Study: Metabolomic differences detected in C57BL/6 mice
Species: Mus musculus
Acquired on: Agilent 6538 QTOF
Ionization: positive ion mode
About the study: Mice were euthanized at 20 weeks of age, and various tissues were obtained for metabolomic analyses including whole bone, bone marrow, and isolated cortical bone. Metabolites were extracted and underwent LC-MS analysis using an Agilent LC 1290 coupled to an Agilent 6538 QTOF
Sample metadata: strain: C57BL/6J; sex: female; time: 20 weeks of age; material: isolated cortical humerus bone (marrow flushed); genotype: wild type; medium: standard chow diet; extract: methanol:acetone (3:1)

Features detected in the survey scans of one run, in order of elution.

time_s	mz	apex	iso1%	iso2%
1310	307.858	1.3e3	-	-
1315	301.140	1.2e3	-	-
1316	437.190	3.1e3	-	-
1317	307.864	1.6e3	-	-
1317	267.113	1.3e3	-	-
1317	438.187	1.2e3	-	-
1317	132.063	1.1e3	-	-
1319	334.879	2.9e3	-	-
1319	249.904	2.2e3	-	-
1319	419.855	2.1e3	-	-
1319	453.786	1.7e3	-	-
1319	222.885	1.1e3	-	-
1320	165.922	3.0e3	-	-
1320	679.699	1.1e3	-	-
1320	453.157	1.1e3	-	-
1321	225.875	1.7e3	-	-
1321	623.742	1.6e3	-	-
1321	392.833	1.3e3	-	-
1321	876.678	1.1e3	-	-
1321	766.675	1.1e3	-	-
1321	675.787	1.0e3	-	-
1323	250.900	3.9e3	-	-
1323	277.917	3.8e3	-	-
1323	393.833	2.6e3	-	-
1323	590.809	1.9e3	-	-
1323	648.760	1.9e3	-	-
1323	158.070	1.7e3	-	-
1323	621.746	1.5e3	-	-
1323	422.846	1.2e3	-	-
1323	480.803	1.1e3	-	-
1323	562.789	1.1e3	-	-
1323	424.772	1.1e3	-	-
1324	335.872	5.3e3	-	-
1324	308.859	4.2e3	-	-
1324	142.945	2.8e3	-	-
1324	420.853	2.5e3	-	-
1324	223.878	2.4e3	-	-
1324	563.787	2.2e3	-	-
1324	536.769	2.1e3	-	-
1324	269.860	1.7e3	-	-
1324	478.807	1.6e3	-	-
1324	269.129	1.5e3	-	-
1324	439.812	1.3e3	-	-
1324	708.717	1.3e3	-	-
1324	793.699	1.2e3	-	-
1324	650.763	1.1e3	-	-
1324	355.272	1.1e3	-	-
1325	308.853	4.5e3	-	-
1325	192.941	4.1e3	-	-
1325	362.890	2.9e3	-	-
1325	395.830	1.7e3	-	-
1325	337.870	1.6e3	-	-
1325	354.840	1.1e3	-	-
1325	167.917	1.1e3	-	-
1325	327.820	1.1e3	-	-
1325	596.724	1.0e3	-	-
1325	556.823	1.0e3	-	-
1327	310.855	2.6e3	-	-
1327	283.833	2.5e3	-	-
1327	505.829	2.3e3	-	-
1327	252.898	1.7e3	-	-
1327	511.743	1.4e3	-	-
1327	176.141	1.3e3	-	-
1327	368.811	1.2e3	-	-
1327	286.835	1.1e3	-	-
1327	412.795	1.0e3	-	-
1328	172.089	2.1e3	-	-
1328	297.164	1.7e3	-	-
1328	471.847	1.7e3	-	-
1328	153.120	1.7e3	-	-
1328	451.788	1.5e3	-	-
1328	196.860	1.0e3	-	-
1329	281.839	2.1e3	-	-
1329	161.106	2.0e3	-	-
1329	318.884	1.8e3	-	-
1329	386.873	1.4e3	-	-
1329	256.261	1.3e3	-	-
1329	403.863	1.0e3	-	-
1331	231.053	1.5e3	-	-
1331	162.903	1.4e3	-	-
1331	328.917	1.4e3	-	-
1331	132.063	1.2e3	-	-
1331	293.863	1.0e3	-	-
1332	174.143	3.8e3	-	-
1332	158.066	2.7e3	-	-
1332	271.147	1.2e3	-	-
1332	251.148	1.2e3	-	-
1332	320.880	1.2e3	-	-
1332	413.891	1.1e3	-	-
1334	175.952	2.9e3	-	-
1334	338.337	1.9e3	-	-
1334	199.125	1.7e3	-	-
1334	110.056	1.6e3	-	-
1334	301.134	1.6e3	-	-
1334	260.925	1.5e3	-	-
1334	359.856	1.2e3	-	-
1334	113.105	1.1e3	-	-
1335	305.154	5.7e3	-	-
1335	161.101	2.7e3	-	-
1335	242.840	1.9e3	-	-
